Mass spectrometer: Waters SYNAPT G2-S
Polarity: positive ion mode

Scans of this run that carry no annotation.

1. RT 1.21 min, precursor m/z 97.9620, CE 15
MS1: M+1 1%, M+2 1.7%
{"Mz": [72.3525, 71.5908, 63.5405, 57.5757, 52.7974],
 "y": [1000, 246, 215, 692, 231]}

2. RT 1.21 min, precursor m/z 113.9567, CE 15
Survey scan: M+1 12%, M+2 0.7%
{"Mz": [113.9552],
 "y": [1000]}

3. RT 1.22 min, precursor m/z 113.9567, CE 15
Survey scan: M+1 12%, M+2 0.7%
{"Mz": [51.2959],
 "y": [1000]}

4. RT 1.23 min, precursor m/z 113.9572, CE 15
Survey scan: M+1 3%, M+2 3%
{"Mz": [106.6146, 105.3676, 88.0601, 85.4570, 67.1455, 64.2805, 61.1857, 54.2218, 52.2490, 52.1527],
 "y": [511, 759, 510, 496, 511, 633, 1000, 681, 480, 526]}

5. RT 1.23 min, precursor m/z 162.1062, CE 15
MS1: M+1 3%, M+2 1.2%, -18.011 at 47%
{"Mz": [162.1023, 158.1648, 145.1317, 120.0998, 116.9249, 103.0325, 92.9864],
 "y": [353, 824, 847, 1000, 341, 670, 271]}

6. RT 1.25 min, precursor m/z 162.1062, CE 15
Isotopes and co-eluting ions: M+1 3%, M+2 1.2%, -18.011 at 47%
{"Mz": [162.1134, 162.1079],
 "y": [1000, 359]}

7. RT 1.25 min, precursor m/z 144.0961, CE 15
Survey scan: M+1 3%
{"Mz": [144.0955, 141.0856, 102.9477, 70.0318, 69.9410],
 "y": [1000, 675, 591, 375, 575]}

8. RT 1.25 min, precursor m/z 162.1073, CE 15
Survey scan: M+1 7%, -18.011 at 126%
{"Mz": [108.0457, 102.0844, 85.0206, 60.0723],
 "y": [365, 694, 1000, 434]}

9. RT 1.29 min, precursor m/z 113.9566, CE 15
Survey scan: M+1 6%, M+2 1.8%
{"Mz": [72.9299],
 "y": [1000]}

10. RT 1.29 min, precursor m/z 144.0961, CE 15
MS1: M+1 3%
{"Mz": [144.0966, 104.0014],
 "y": [1000, 535]}

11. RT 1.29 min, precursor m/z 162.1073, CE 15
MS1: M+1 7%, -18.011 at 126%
{"Mz": [128.4036, 75.4469],
 "y": [1000, 609]}

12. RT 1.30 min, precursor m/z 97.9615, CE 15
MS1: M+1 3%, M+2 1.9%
{"Mz": [75.8838],
 "y": [1000]}

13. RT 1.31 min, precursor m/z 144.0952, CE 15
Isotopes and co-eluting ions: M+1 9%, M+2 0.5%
{"Mz": [144.0938, 121.9379, 112.9322, 82.0127, 62.9759, 58.9090],
 "y": [594, 719, 616, 656, 625, 1000]}

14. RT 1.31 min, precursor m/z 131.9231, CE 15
{"Mz": [107.2719, 90.8939],
 "y": [1000, 1000]}

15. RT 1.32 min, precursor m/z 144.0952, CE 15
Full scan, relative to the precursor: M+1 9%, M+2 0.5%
{"Mz": [144.0968],
 "y": [1000]}

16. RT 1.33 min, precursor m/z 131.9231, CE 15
{"Mz": [93.6581, 72.9299],
 "y": [444, 1000]}

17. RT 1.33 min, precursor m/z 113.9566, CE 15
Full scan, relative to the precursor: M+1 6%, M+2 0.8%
{"Mz": [106.7854],
 "y": [1000]}

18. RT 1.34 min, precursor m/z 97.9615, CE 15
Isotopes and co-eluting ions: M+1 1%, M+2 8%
{"Mz": [94.5191, 66.6587],
 "y": [1000, 500]}

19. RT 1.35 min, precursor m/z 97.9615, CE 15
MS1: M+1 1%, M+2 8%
{"Mz": [76.6623],
 "y": [1000]}

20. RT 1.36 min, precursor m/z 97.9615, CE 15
{"Mz": [83.5355, 56.3457],
 "y": [1000, 741]}

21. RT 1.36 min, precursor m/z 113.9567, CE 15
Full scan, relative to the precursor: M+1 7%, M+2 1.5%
{"Mz": [96.5995],
 "y": [1000]}

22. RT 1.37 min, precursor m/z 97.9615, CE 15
{"Mz": [56.3777],
 "y": [1000]}

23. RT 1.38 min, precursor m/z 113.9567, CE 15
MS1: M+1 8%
{"Mz": [71.8643],
 "y": [1000]}

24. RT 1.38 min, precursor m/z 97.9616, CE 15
{"Mz": [96.7378],
 "y": [1000]}

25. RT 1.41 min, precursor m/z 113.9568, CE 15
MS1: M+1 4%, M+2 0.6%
{"Mz": [113.9589],
 "y": [1000]}

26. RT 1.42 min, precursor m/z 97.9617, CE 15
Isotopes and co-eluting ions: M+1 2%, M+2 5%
{"Mz": [90.9905, 82.8295, 55.8430],
 "y": [274, 408, 1000]}

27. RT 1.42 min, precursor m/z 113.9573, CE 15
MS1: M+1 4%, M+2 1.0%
{"Mz": [74.0868, 65.1349],
 "y": [764, 1000]}

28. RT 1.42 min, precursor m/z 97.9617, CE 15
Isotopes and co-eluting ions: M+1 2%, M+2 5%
{"Mz": [95.9449],
 "y": [1000]}

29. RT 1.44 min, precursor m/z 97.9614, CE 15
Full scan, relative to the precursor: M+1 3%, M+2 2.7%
{"Mz": [92.9833, 92.4585],
 "y": [363, 1000]}

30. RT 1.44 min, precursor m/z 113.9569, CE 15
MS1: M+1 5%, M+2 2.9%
{"Mz": [81.9002, 52.2762],
 "y": [253, 1000]}

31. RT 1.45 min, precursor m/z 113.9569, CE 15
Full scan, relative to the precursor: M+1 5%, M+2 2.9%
{"Mz": [113.9569],
 "y": [1000]}

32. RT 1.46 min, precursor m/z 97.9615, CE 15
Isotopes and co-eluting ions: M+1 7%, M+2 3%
{"Mz": [95.4729, 91.8368],
 "y": [116, 1000]}

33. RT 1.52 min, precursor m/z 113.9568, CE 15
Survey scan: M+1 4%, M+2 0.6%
{"Mz": [99.3373, 67.3838],
 "y": [500, 1000]}

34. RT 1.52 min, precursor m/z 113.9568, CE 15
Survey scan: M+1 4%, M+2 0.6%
{"Mz": [72.9281],
 "y": [1000]}

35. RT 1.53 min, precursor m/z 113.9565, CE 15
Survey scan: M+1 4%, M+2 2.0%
{"Mz": [107.0166, 94.7560, 88.1341, 73.6993, 66.0191, 56.3630, 51.4373],
 "y": [1000, 423, 481, 711, 308, 731, 418]}

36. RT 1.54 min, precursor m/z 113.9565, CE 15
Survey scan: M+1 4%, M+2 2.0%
{"Mz": [110.4561],
 "y": [1000]}

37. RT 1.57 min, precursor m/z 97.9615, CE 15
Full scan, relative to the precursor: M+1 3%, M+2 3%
{"Mz": [81.7605],
 "y": [1000]}

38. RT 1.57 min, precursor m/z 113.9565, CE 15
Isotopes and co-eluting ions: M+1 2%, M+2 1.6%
{"Mz": [113.6420],
 "y": [1000]}

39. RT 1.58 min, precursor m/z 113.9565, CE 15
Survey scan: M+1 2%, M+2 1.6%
{"Mz": [104.6629, 72.9299],
 "y": [1000, 740]}

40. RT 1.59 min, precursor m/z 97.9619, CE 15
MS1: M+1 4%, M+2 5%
{"Mz": [83.2928, 52.5021],
 "y": [1000, 427]}

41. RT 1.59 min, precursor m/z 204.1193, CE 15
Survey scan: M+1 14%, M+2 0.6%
{"Mz": [204.1210, 166.0488, 145.8197, 124.9633, 120.8384, 116.9248, 115.0460, 106.9510, 85.0197, 84.0738],
 "y": [205, 155, 99, 211, 93, 236, 124, 280, 1000, 154]}

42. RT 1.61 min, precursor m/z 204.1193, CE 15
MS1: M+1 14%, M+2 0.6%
{"Mz": [204.1173, 145.0441, 144.0980, 129.0706, 126.8912, 120.9470, 85.0908, 85.0218, 67.0483],
 "y": [46, 148, 57, 55, 85, 66, 42, 1000, 58]}

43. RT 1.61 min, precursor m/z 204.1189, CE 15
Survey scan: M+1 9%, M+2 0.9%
{"Mz": [204.1203, 147.9649, 144.0983, 121.9226, 120.9485, 85.0212, 84.0726],
 "y": [349, 50, 219, 53, 48, 1000, 184]}

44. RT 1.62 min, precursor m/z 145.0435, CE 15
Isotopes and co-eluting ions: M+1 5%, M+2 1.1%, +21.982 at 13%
{"Mz": [130.2330, 80.9366],
 "y": [1000, 471]}

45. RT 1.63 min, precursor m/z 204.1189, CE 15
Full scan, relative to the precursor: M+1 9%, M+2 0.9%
{"Mz": [204.1191, 145.0443, 144.0955, 129.0692, 120.9434, 106.9573, 85.0211],
 "y": [219, 59, 264, 44, 41, 48, 1000]}

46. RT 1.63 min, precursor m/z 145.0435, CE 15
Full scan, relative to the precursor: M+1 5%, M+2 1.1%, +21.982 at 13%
{"Mz": [107.9224, 84.0737],
 "y": [1000, 375]}

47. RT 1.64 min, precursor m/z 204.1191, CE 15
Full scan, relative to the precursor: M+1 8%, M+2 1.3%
{"Mz": [204.1190, 172.1602, 144.0966, 85.0211, 84.0750],
 "y": [185, 64, 174, 1000, 62]}

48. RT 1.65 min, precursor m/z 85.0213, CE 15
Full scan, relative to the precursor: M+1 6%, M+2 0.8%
{"Mz": [80.5246, 73.6054],
 "y": [1000, 808]}

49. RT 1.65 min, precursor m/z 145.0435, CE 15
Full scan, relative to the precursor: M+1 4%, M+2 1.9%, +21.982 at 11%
{"Mz": [123.5859, 89.7135],
 "y": [348, 1000]}

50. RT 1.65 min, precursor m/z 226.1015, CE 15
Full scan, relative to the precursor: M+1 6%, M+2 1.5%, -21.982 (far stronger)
{"Mz": [167.0253, 160.8918, 152.9747, 145.9000, 135.8740],
 "y": [328, 1000, 492, 312, 262]}

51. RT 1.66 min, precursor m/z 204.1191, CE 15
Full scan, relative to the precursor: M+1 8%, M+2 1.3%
{"Mz": [204.1200, 204.1156, 144.0953, 85.0214],
 "y": [174, 151, 314, 1000]}

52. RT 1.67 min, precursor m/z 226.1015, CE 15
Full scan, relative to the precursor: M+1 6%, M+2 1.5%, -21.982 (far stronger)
{"Mz": [193.9152, 170.0638, 142.9161],
 "y": [750, 1000, 1000]}

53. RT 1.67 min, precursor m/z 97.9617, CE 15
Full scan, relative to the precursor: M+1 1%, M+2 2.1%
{"Mz": [87.8497],
 "y": [1000]}

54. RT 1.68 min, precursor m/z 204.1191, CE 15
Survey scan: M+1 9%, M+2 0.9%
{"Mz": [204.1203, 190.0733, 144.0967, 131.1582, 119.0799, 86.0257, 85.0215, 84.0724],
 "y": [259, 41, 180, 60, 51, 41, 1000, 117]}

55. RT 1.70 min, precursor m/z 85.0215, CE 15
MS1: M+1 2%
{"Mz": [82.5855],
 "y": [1000]}

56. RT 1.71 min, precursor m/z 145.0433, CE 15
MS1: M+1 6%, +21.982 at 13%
{"Mz": [121.0614, 104.0001, 64.9199],
 "y": [580, 216, 1000]}

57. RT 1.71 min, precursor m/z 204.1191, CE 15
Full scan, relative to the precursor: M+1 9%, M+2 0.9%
{"Mz": [146.9536, 145.1005, 144.0960, 98.9792, 95.0802, 85.0207, 84.0738, 60.0723],
 "y": [43, 60, 54, 43, 55, 1000, 116, 40]}

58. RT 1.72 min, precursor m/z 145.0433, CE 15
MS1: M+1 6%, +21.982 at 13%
{"Mz": [116.2590, 60.9792],
 "y": [1000, 947]}

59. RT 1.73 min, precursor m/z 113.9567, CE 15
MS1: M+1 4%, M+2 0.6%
{"Mz": [72.9314, 71.9322],
 "y": [772, 1000]}

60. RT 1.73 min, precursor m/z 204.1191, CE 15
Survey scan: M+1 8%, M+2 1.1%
{"Mz": [204.1195, 144.0952, 86.0241, 85.0212, 84.0724],
 "y": [90, 83, 55, 1000, 77]}

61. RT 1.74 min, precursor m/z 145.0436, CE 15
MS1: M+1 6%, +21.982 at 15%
{"Mz": [104.0015, 86.6291, 84.0737],
 "y": [848, 606, 1000]}

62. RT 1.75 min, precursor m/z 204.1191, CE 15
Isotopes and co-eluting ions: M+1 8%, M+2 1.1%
{"Mz": [204.1188, 145.0434, 144.0956, 86.0238, 85.0213, 84.0740],
 "y": [190, 52, 213, 47, 1000, 79]}

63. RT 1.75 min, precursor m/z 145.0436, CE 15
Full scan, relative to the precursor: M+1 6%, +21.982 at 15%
{"Mz": [77.0290],
 "y": [1000]}

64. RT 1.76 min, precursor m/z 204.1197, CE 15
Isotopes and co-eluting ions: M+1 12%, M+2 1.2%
{"Mz": [204.1189, 145.0439, 144.0954, 86.0244, 85.0213, 84.0738],
 "y": [241, 66, 207, 50, 1000, 56]}

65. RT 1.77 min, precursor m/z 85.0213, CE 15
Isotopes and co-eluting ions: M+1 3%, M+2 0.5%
{"Mz": [85.0188, 57.0690],
 "y": [1000, 348]}

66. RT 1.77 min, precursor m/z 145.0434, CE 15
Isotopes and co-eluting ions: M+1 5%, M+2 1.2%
{"Mz": [112.7583, 109.9556, 85.0203, 84.0747],
 "y": [125, 141, 114, 1000]}

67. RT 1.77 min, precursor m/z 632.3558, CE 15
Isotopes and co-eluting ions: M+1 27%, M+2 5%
{"Mz": [429.2284, 227.1037, 226.1018, 168.0298, 167.0262, 166.0802],
 "y": [54, 107, 689, 78, 1000, 46]}

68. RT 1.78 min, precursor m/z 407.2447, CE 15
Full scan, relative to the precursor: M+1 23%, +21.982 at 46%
{"Mz": [205.1219, 204.1183, 145.0435, 144.0945, 85.0214],
 "y": [155, 1000, 85, 63, 309]}

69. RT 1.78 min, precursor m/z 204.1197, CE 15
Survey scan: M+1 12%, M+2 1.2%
{"Mz": [204.1186, 144.0957, 86.0244, 85.0213, 84.0736],
 "y": [192, 228, 71, 1000, 65]}

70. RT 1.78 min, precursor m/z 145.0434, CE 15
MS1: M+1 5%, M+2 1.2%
{"Mz": [144.3343],
 "y": [1000]}

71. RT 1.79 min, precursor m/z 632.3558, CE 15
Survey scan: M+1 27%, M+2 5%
{"Mz": [227.1054, 226.1016, 168.0295, 167.0260],
 "y": [80, 646, 123, 1000]}

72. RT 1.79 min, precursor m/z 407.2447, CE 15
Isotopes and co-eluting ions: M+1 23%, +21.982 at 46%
{"Mz": [205.1213, 204.1186, 85.0210],
 "y": [70, 1000, 332]}

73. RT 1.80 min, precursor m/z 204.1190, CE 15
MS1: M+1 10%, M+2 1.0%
{"Mz": [204.1181, 145.0421, 144.0966, 86.0249, 85.0213, 84.0741],
 "y": [257, 49, 293, 67, 1000, 69]}

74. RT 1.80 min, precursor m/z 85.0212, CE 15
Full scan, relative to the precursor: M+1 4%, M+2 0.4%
{"Mz": [53.1841],
 "y": [1000]}

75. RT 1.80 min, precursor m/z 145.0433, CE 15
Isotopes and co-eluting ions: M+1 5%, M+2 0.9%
{"Mz": [130.0027, 105.0625, 85.9350, 84.0748],
 "y": [549, 479, 211, 1000]}

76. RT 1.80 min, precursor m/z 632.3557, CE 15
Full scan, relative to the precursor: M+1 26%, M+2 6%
{"Mz": [429.2273, 425.0681, 280.9493, 227.1881, 227.1070, 226.1021, 218.1379, 168.0322, 167.0815, 167.0274],
 "y": [46, 64, 43, 45, 198, 856, 81, 94, 97, 1000]}

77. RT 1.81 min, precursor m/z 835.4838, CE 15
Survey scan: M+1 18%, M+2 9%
{"Mz": [632.3572, 627.5645, 593.9834, 578.7338, 432.2321, 429.2307, 226.1019, 226.0967, 204.1210, 167.0252],
 "y": [317, 227, 164, 164, 172, 517, 1000, 296, 156, 830]}

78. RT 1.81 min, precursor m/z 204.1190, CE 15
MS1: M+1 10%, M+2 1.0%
{"Mz": [204.1174, 145.0441, 144.0967, 129.0707, 86.0247, 85.0608, 85.0213, 84.0731],
 "y": [253, 53, 141, 105, 74, 64, 1000, 180]}

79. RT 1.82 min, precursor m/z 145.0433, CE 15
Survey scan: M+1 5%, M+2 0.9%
{"Mz": [84.0757, 80.4619],
 "y": [1000, 306]}

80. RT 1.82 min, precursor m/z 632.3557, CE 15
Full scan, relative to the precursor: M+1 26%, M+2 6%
{"Mz": [619.4130, 532.5709, 499.7025, 412.8645, 408.1497, 331.7832, 226.1009, 168.0286, 167.0258, 96.9135],
 "y": [83, 192, 148, 77, 139, 71, 638, 133, 1000, 88]}

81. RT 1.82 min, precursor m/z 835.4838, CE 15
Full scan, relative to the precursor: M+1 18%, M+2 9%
{"Mz": [775.1547, 749.2261, 743.8217, 740.5585, 644.0523, 633.3679, 597.3724, 590.5952, 483.7899, 226.0988],
 "y": [374, 391, 1000, 191, 200, 183, 200, 226, 443, 304]}

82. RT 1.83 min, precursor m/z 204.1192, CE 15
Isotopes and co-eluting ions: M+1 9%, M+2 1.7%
{"Mz": [204.1180, 171.1155, 145.0499, 144.0965, 144.0873, 138.9925, 108.8940, 85.1111, 85.0213, 84.0729],
 "y": [402, 60, 82, 333, 64, 44, 60, 58, 1000, 111]}

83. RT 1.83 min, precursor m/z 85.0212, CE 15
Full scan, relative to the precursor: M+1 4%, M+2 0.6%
{"Mz": [76.7166],
 "y": [1000]}

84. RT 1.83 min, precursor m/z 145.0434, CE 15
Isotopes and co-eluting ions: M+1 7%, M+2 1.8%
{"Mz": [99.3385],
 "y": [1000]}

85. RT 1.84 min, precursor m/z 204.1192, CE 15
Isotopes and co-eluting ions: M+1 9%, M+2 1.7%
{"Mz": [204.1205, 145.0416, 144.0958, 123.9470, 85.0647, 85.0210, 84.0791],
 "y": [217, 89, 225, 41, 41, 1000, 73]}

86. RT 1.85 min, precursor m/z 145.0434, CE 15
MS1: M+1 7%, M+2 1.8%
{"Mz": [104.0039, 84.0745],
 "y": [1000, 625]}

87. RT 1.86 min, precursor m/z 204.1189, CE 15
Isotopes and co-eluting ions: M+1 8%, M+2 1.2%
{"Mz": [204.1204, 162.1033, 147.0498, 146.9986, 144.0942, 132.0279, 107.0991, 87.0246, 85.0243, 85.0205],
 "y": [395, 71, 79, 62, 179, 66, 72, 99, 268, 1000]}

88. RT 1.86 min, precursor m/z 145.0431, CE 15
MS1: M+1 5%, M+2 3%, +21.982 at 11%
{"Mz": [124.3364],
 "y": [1000]}

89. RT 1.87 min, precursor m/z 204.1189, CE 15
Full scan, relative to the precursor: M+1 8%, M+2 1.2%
{"Mz": [204.1199, 144.0982, 144.0923, 86.0222, 85.0212],
 "y": [162, 126, 103, 48, 1000]}

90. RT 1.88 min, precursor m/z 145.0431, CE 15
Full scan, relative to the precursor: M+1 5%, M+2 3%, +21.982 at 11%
{"Mz": [117.3010, 106.2595, 105.0471, 91.0464],
 "y": [609, 898, 388, 1000]}

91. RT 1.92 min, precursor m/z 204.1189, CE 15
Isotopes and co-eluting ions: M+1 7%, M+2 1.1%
{"Mz": [204.1183, 202.2082, 145.1019, 144.1020, 144.0956, 138.1244, 125.9645, 86.0241, 85.0211, 84.0738],
 "y": [147, 135, 271, 467, 107, 357, 116, 203, 1000, 152]}

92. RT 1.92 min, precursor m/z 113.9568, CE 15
{"Mz": [89.0181],
 "y": [1000]}

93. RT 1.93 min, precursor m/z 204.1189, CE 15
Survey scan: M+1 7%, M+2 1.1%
{"Mz": [145.0416, 144.0961, 129.0725, 124.9643, 120.9482, 117.0666, 116.9250, 106.9474, 85.0210, 79.9760],
 "y": [77, 164, 159, 116, 77, 65, 54, 51, 1000, 62]}

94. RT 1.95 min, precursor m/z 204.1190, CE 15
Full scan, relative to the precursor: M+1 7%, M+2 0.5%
{"Mz": [204.1173, 161.0632, 144.0973, 138.9601, 126.0378, 86.0270, 85.0212, 84.0738, 81.0223, 70.9870],
 "y": [170, 54, 132, 54, 71, 89, 1000, 54, 109, 44]}

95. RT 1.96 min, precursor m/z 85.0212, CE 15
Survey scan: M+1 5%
{"Mz": [75.5301, 75.4132],
 "y": [1000, 645]}

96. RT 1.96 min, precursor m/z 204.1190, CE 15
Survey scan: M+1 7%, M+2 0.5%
{"Mz": [148.9129, 145.1001, 145.0470, 144.0981, 144.0929, 138.9768, 116.9008, 106.9551, 85.0210, 84.0735],
 "y": [77, 58, 86, 72, 116, 88, 55, 61, 1000, 207]}

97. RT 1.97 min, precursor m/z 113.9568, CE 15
{"Mz": [72.9287],
 "y": [1000]}

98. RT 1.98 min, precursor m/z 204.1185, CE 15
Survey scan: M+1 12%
{"Mz": [195.0135, 189.0552, 186.8615, 145.0426, 144.0936, 120.9466, 111.8761, 85.0210, 84.0732, 78.9913],
 "y": [147, 656, 119, 225, 578, 115, 316, 1000, 211, 119]}

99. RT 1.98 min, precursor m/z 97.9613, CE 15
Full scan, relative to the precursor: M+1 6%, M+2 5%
{"Mz": [56.0656],
 "y": [1000]}

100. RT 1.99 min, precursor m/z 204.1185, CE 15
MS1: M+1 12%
{"Mz": [204.1193, 161.0133, 146.8875, 145.0417, 144.0963, 138.9653, 129.0732, 120.9444, 115.9579, 85.0216],
 "y": [424, 212, 264, 177, 900, 353, 171, 412, 194, 1000]}

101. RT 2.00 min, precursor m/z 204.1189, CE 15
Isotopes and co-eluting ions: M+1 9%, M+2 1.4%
{"Mz": [192.1079, 167.1996, 162.2015, 159.1107, 144.0929, 110.9434, 104.9510, 89.0817, 85.0210, 52.9912],
 "y": [182, 148, 231, 178, 143, 117, 99, 212, 1000, 121]}

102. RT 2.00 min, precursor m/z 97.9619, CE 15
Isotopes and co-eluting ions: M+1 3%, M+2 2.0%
{"Mz": [86.1714],
 "y": [1000]}

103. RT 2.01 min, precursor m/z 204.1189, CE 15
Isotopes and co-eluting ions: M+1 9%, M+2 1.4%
{"Mz": [204.1166, 182.0233, 148.9429, 144.0929, 141.9600, 138.9630, 94.8992, 86.0233, 85.0212, 59.0658],
 "y": [68, 52, 127, 61, 76, 52, 57, 177, 1000, 100]}

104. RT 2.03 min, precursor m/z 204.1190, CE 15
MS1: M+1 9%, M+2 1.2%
{"Mz": [204.1184, 187.9964, 163.0694, 144.0974, 144.0933, 139.1741, 116.1394, 87.0271, 85.0213, 51.0821],
 "y": [229, 398, 137, 567, 317, 92, 137, 131, 1000, 153]}

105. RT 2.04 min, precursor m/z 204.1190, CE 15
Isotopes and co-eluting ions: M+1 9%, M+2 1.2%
{"Mz": [204.1184, 144.0979, 136.8963, 129.0741, 85.0204, 84.0719],
 "y": [355, 744, 79, 69, 1000, 148]}

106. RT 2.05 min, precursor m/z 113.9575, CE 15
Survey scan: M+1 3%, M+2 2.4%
{"Mz": [101.7448],
 "y": [1000]}

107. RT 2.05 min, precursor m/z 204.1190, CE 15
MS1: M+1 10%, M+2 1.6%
{"Mz": [204.1208, 164.9280, 147.1657, 144.1191, 144.0956, 132.0515, 130.0765, 130.0565, 87.1049, 85.0220],
 "y": [762, 174, 108, 77, 376, 56, 56, 87, 171, 1000]}

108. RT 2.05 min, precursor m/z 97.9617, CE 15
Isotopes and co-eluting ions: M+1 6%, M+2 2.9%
{"Mz": [59.4977],
 "y": [1000]}

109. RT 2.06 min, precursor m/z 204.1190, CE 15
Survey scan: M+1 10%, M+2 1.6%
{"Mz": [204.1180, 184.9675, 179.0608, 144.0939, 130.9724, 122.9616, 120.9404, 101.9274, 100.9482, 85.0216],
 "y": [288, 261, 177, 137, 130, 94, 110, 70, 187, 1000]}

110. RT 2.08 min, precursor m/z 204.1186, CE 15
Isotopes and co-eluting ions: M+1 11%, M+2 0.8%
{"Mz": [184.9453, 158.9271, 142.8936, 125.9630, 122.9520, 85.1051, 85.0220, 84.0718, 62.9827],
 "y": [192, 85, 124, 542, 95, 107, 1000, 140, 243]}

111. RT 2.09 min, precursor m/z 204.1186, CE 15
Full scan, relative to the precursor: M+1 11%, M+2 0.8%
{"Mz": [204.1148, 182.9089, 154.9764, 145.0401, 144.0959, 138.9595, 104.9511, 85.0649, 85.0218, 84.0738],
 "y": [175, 195, 180, 414, 1000, 308, 241, 271, 819, 338]}

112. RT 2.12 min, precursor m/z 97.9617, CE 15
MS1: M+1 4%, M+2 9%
{"Mz": [80.0585],
 "y": [1000]}

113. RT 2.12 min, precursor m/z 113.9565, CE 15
{"Mz": [110.9090],
 "y": [1000]}

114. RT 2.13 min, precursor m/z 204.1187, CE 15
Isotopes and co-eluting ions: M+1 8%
{"Mz": [179.9324, 154.9774, 152.1686, 151.9422, 144.9942, 144.0987, 130.8724, 124.0352, 85.0213, 84.0737],
 "y": [93, 84, 187, 184, 93, 117, 120, 307, 1000, 93]}

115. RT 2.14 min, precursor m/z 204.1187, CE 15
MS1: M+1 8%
{"Mz": [189.0265, 167.0539, 166.9551, 162.9187, 159.1134, 144.0942, 90.9734, 85.0546, 85.0213, 84.0748],
 "y": [78, 121, 91, 108, 113, 216, 203, 143, 1000, 104]}

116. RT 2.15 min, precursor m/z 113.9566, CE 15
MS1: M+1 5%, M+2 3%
{"Mz": [95.0168, 89.4242],
 "y": [1000, 400]}

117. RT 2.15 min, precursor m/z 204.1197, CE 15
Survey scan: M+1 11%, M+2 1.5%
{"Mz": [204.1200, 142.9583, 106.9507, 105.0619, 85.0224],
 "y": [225, 72, 49, 46, 1000]}

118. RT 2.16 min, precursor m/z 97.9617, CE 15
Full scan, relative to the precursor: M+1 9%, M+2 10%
{"Mz": [80.9670],
 "y": [1000]}
